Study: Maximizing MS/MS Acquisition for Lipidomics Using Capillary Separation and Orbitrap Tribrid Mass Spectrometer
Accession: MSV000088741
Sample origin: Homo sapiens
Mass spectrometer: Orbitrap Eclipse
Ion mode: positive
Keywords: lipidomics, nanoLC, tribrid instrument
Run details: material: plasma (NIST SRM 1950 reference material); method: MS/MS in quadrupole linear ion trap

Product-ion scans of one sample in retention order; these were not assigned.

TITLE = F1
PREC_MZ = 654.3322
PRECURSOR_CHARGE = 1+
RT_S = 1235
236.234;22
264.193;30
396.366;5
457.332;11
513.189;5
525.209;22
581.265;100
637.306;68
END

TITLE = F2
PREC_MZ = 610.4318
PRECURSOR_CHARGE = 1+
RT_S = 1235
71.090;5
72.979;9
83.021;5
97.086;7
111.142;7
141.072;5
146.867;5
148.941;7
151.031;97
167.053;9
174.970;5
183.995;7
221.039;18
239.112;12
285.070;19
298.989;23
344.312;4
355.135;100
415.130;6
417.297;18
418.865;6
441.332;6
482.218;8
482.561;12
486.469;59
486.961;5
498.413;5
554.430;4
557.403;9
592.296;5
593.480;4
END

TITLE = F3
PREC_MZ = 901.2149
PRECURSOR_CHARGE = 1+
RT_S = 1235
95.059;30
109.072;19
328.186;32
381.777;18
384.794;100
398.770;39
399.225;22
426.301;19
426.756;58
441.749;35
456.898;25
465.202;20
468.793;64
506.995;22
519.802;18
575.250;18
576.882;18
601.017;52
602.906;38
604.937;18
607.706;27
619.086;44
620.998;33
640.991;24
642.941;60
645.353;22
651.162;69
660.961;34
664.981;25
684.929;27
685.313;19
692.994;33
734.974;37
735.318;39
777.184;74
884.340;27
END

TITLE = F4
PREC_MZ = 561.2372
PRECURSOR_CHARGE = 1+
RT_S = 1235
80.992;19
83.018;16
95.043;21
109.002;16
122.944;15
127.130;13
133.127;46
184.060;49
231.097;16
306.991;13
313.261;12
314.980;65
317.006;16
329.056;21
331.029;66
347.217;11
393.169;34
395.002;18
397.176;100
398.718;23
399.070;43
413.049;65
419.396;22
431.167;13
431.478;25
435.420;12
445.384;14
449.281;45
463.378;19
479.082;80
481.092;98
481.535;12
487.409;21
505.371;84
525.513;27
543.442;97
END

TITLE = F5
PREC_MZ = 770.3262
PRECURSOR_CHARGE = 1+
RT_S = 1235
184.075;9
314.355;56
315.337;100
END

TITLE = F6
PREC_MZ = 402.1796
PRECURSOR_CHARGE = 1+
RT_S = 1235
56.921;11
73.005;13
91.095;18
95.120;10
98.999;46
100.040;17
109.094;8
129.082;13
137.006;12
149.048;30
149.959;14
167.052;25
168.051;11
171.054;18
185.067;9
203.067;8
221.103;37
222.105;58
225.054;87
226.034;100
226.972;13
227.944;16
234.911;9
239.109;43
240.057;85
254.986;13
268.968;9
291.147;33
295.114;21
296.106;91
299.085;16
300.068;33
314.022;19
314.368;12
347.177;65
385.253;17
END

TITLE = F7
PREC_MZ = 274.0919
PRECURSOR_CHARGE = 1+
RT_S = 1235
56.999;13
59.998;31
80.997;18
81.908;13
85.033;10
103.063;11
111.018;11
112.940;8
120.103;10
121.050;100
122.087;18
122.972;19
124.127;9
124.978;8
126.134;9
132.104;11
135.974;20
138.057;16
140.017;11
142.032;9
149.896;20
150.923;31
166.082;10
166.998;47
168.018;8
172.129;8
177.994;18
179.123;17
196.020;27
197.046;29
200.218;9
239.043;10
246.140;8
256.149;31
257.032;13
259.187;8
END

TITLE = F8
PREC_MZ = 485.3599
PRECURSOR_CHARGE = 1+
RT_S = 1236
61.963;6
81.021;5
97.030;6
111.080;5
139.039;6
157.120;11
199.168;5
272.220;4
315.382;10
319.194;4
346.363;100
375.244;60
431.287;33
469.325;12
469.711;6
END

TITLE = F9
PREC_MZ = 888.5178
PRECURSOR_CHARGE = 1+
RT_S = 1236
81.080;34
83.033;22
95.074;39
97.066;21
109.114;26
111.080;17
112.040;6
119.101;100
123.108;20
125.943;6
129.024;10
133.111;23
135.152;7
137.090;12
151.184;9
184.087;16
238.207;25
263.116;27
264.220;31
268.249;4
279.165;43
282.245;36
307.196;8
310.266;58
319.091;8
363.169;23
375.105;9
397.263;7
419.144;9
425.218;6
431.165;4
481.142;8
511.393;4
537.201;12
590.120;4
622.022;5
END

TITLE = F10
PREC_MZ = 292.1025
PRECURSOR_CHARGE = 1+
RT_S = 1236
44.901;15
56.909;36
60.019;30
67.035;14
73.959;27
81.034;19
83.017;18
85.008;27
99.058;21
104.962;34
109.070;16
111.047;25
121.060;100
123.006;62
124.109;14
126.075;14
135.057;21
137.888;15
140.058;15
165.956;15
166.968;55
167.878;16
172.061;25
175.981;16
178.971;18
189.887;13
196.138;23
196.945;28
215.018;20
230.250;15
231.858;19
232.198;22
246.030;14
249.981;25
274.207;47
278.131;15
END

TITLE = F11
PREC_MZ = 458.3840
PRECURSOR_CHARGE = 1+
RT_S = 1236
71.001;4
109.073;5
127.114;33
139.102;5
153.074;8
181.014;15
199.181;9
203.044;15
308.211;9
315.190;5
345.207;10
346.100;22
401.174;21
402.240;100
441.383;5
END

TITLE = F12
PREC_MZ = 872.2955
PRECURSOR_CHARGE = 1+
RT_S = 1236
83.028;18
84.999;5
111.009;7
119.089;32
120.088;6
133.037;11
140.010;5
154.113;5
184.107;11
268.227;28
279.164;4
280.216;5
294.263;18
590.031;100
633.976;10
634.380;9
788.165;5
828.237;8
END

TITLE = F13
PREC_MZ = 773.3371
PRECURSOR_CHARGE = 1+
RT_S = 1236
69.069;5
83.092;7
149.034;5
184.071;100
185.126;4
221.062;4
224.985;4
239.161;10
294.211;4
295.249;7
299.021;5
314.290;16
315.217;8
316.391;14
317.327;19
489.930;13
490.309;7
491.018;8
508.191;4
701.530;13
729.199;5
756.344;27
END

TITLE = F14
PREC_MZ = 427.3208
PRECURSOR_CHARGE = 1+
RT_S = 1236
57.029;9
121.125;13
139.170;32
165.074;10
185.116;29
203.122;100
END

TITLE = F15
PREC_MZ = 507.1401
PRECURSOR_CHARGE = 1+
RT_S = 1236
81.022;4
88.897;6
104.098;79
123.017;100
124.032;29
142.085;5
184.022;18
241.868;5
353.942;12
367.154;4
382.028;5
396.047;6
412.218;26
423.866;5
452.374;6
466.410;8
472.383;5
490.376;18
END

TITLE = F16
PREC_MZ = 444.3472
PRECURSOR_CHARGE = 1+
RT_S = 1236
56.955;7
71.010;12
139.092;15
185.102;29
203.088;100
END

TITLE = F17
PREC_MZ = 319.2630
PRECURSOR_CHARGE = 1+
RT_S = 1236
54.904;18
57.079;28
67.016;27
69.069;34
71.001;21
83.041;35
95.110;100
97.101;14
99.037;25
106.997;13
109.085;75
111.122;16
119.024;22
121.022;65
123.153;40
125.095;13
133.061;12
135.045;43
137.048;30
147.054;17
149.029;31
151.116;15
161.048;13
165.049;12
175.135;14
177.066;24
189.149;29
195.027;13
203.195;13
221.123;18
223.128;17
245.057;14
249.155;12
259.144;96
263.093;49
301.181;55
END

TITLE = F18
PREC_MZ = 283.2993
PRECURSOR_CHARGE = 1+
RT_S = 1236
54.908;11
88.121;36
142.053;100
END

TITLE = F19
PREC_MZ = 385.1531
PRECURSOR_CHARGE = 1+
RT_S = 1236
56.972;13
69.038;6
70.943;6
73.007;18
80.970;18
83.039;8
91.017;11
95.055;6
123.114;7
135.029;10
145.000;6
149.000;17
151.019;13
166.962;13
168.905;6
221.236;8
222.029;7
223.017;25
225.046;39
225.998;24
227.046;60
229.029;8
239.095;12
240.091;8
241.045;29
246.211;7
275.050;43
297.052;15
298.047;6
299.023;17
301.034;22
327.210;16
329.381;13
331.135;100
358.764;17
369.293;24
END

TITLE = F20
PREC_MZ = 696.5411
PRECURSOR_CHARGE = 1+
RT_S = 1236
250.284;14
262.290;100
272.211;6
280.275;8
504.493;6
516.537;30
518.532;8
534.538;6
END

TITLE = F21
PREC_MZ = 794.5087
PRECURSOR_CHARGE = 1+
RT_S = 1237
184.086;69
250.199;14
262.267;100
280.217;6
504.503;9
516.509;61
518.536;5
534.464;21
611.481;8
696.588;19
END

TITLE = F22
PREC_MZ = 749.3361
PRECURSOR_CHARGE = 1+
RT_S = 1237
83.089;7
84.998;19
96.865;8
184.090;83
184.973;14
296.082;4
315.238;4
329.241;9
336.154;17
355.711;5
356.016;11
356.417;7
376.033;63
395.977;96
416.043;56
435.971;100
436.452;14
441.222;4
454.057;51
464.565;7
465.411;5
476.268;11
519.899;8
520.976;13
521.351;7
550.560;5
731.494;11
END

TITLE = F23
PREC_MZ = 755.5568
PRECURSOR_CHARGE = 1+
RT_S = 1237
95.014;4
165.060;5
184.007;76
185.015;18
272.250;5
570.579;100
END

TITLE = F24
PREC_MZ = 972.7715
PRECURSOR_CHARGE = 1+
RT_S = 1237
94.930;4
98.985;7
113.048;5
162.956;3
165.178;5
184.008;11
209.170;5
217.058;4
219.164;4
277.104;15
295.276;29
313.214;7
351.232;22
369.441;7
396.376;4
401.352;4
404.159;5
427.093;4
429.033;4
471.178;3
477.437;5
481.256;6
483.815;4
515.219;3
535.248;3
545.897;4
589.421;6
607.652;7
645.438;9
651.272;3
688.072;4
692.357;4
694.542;7
711.367;4
901.760;4
972.774;100
END

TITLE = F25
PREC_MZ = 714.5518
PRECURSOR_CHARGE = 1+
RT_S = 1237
82.917;8
86.096;6
123.061;9
184.057;100
184.899;7
212.950;7
245.091;10
250.219;23
251.114;6
262.209;99
263.288;87
280.074;7
356.784;10
385.000;9
399.143;9
399.864;8
426.851;34
430.030;7
468.742;16
484.682;7
494.890;7
505.440;10
510.524;7
510.945;29
516.469;21
517.509;55
519.525;12
535.403;29
535.763;15
542.857;8
552.515;8
564.692;6
578.982;24
591.871;7
605.932;13
697.360;12
END

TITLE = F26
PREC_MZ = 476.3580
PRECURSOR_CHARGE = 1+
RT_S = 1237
73.032;12
91.108;9
117.025;18
149.019;53
159.108;6
167.041;43
199.171;5
221.071;68
225.076;80
227.015;13
239.037;100
265.198;5
281.033;16
285.010;5
295.104;69
299.028;83
307.174;10
308.137;13
313.083;18
339.129;8
355.041;11
363.145;15
364.231;37
369.118;71
381.299;79
420.231;7
441.234;5
END

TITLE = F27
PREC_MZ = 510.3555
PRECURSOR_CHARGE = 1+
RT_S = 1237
86.069;7
184.061;100
369.180;6
492.333;27
END

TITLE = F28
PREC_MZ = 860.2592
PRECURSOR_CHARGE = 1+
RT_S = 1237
80.990;14
83.048;7
95.028;9
97.050;7
109.108;12
111.108;7
123.056;8
142.146;5
184.009;17
221.232;10
239.244;21
264.285;8
281.895;4
282.242;100
441.137;4
441.520;6
442.323;8
600.494;6
644.166;5
651.882;4
660.128;9
694.034;6
736.311;5
END

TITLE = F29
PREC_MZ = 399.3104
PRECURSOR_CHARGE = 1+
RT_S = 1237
54.959;27
56.963;92
67.073;14
69.033;21
81.077;16
83.079;56
85.081;52
95.096;23
97.072;21
101.089;89
111.045;100
117.032;21
123.071;19
128.988;84
135.108;22
142.996;25
147.007;34
149.133;12
159.009;12
172.975;19
174.990;17
185.074;13
187.102;13
189.117;12
199.009;71
203.010;14
213.068;34
265.122;23
299.241;25
339.280;52
341.209;35
343.145;31
357.915;14
359.054;26
363.286;10
381.261;31
END

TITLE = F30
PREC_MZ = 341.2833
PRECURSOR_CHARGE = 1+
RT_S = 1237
55.020;23
56.953;63
66.991;12
68.988;14
71.087;44
73.010;100
81.061;23
83.081;20
91.016;83
95.063;24
97.105;22
99.031;83
109.123;17
111.145;11
117.046;9
123.114;14
130.922;12
144.947;13
157.011;11
158.960;22
165.096;10
171.008;16
172.966;26
175.013;26
176.995;18
181.048;10
185.028;14
187.088;10
188.996;34
199.054;16
203.053;10
229.171;11
284.324;14
285.145;19
323.206;35
324.911;35
END

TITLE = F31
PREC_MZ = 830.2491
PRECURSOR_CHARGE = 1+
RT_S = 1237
83.032;5
86.045;4
184.089;100
226.219;5
252.177;5
314.288;20
590.067;40
634.167;6
770.403;4
END

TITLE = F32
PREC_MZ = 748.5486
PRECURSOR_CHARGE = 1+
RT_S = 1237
104.115;4
184.131;100
185.116;10
264.187;4
270.253;4
341.281;6
464.259;9
475.986;39
519.933;45
730.420;8
END

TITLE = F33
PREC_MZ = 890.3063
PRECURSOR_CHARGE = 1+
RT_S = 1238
83.048;13
85.115;6
95.021;6
97.082;11
98.027;5
102.124;6
140.053;5
184.112;8
210.081;7
237.980;5
252.078;5
268.268;31
294.211;34
311.247;5
589.992;100
590.618;5
634.140;32
746.195;5
872.197;12
872.510;11
END

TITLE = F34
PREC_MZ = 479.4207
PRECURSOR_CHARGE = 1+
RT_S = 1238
142.039;100
423.334;7
461.450;5
END

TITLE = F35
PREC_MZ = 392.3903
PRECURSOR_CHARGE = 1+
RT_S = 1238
57.004;12
71.102;16
72.033;4
149.046;100
149.952;51
166.999;10
167.987;4
374.415;13
END

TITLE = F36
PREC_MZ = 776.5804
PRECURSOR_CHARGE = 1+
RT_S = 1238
86.075;6
142.020;12
184.109;100
185.096;22
186.020;11
441.365;23
END

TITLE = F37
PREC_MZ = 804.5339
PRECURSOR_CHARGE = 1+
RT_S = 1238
86.073;8
146.981;5
184.055;100
267.319;24
282.277;5
310.331;5
439.235;28
495.121;32
495.452;22
551.389;78
607.442;43
621.486;23
663.444;9
745.483;7
END

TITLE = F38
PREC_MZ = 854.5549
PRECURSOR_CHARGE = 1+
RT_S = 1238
183.988;100
185.028;18
END

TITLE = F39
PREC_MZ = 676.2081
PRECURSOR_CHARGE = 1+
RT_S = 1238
184.060;75
216.121;100
552.070;4
END

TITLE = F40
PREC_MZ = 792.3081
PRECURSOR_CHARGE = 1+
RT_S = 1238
86.018;8
111.136;5
121.018;5
183.943;100
262.199;40
272.201;7
301.294;6
415.244;6
439.149;5
483.089;5
496.100;5
501.029;5
504.526;11
510.115;4
512.788;4
516.543;31
518.582;10
528.908;5
534.439;35
567.713;5
611.413;19
682.179;5
734.605;5
776.485;5
END
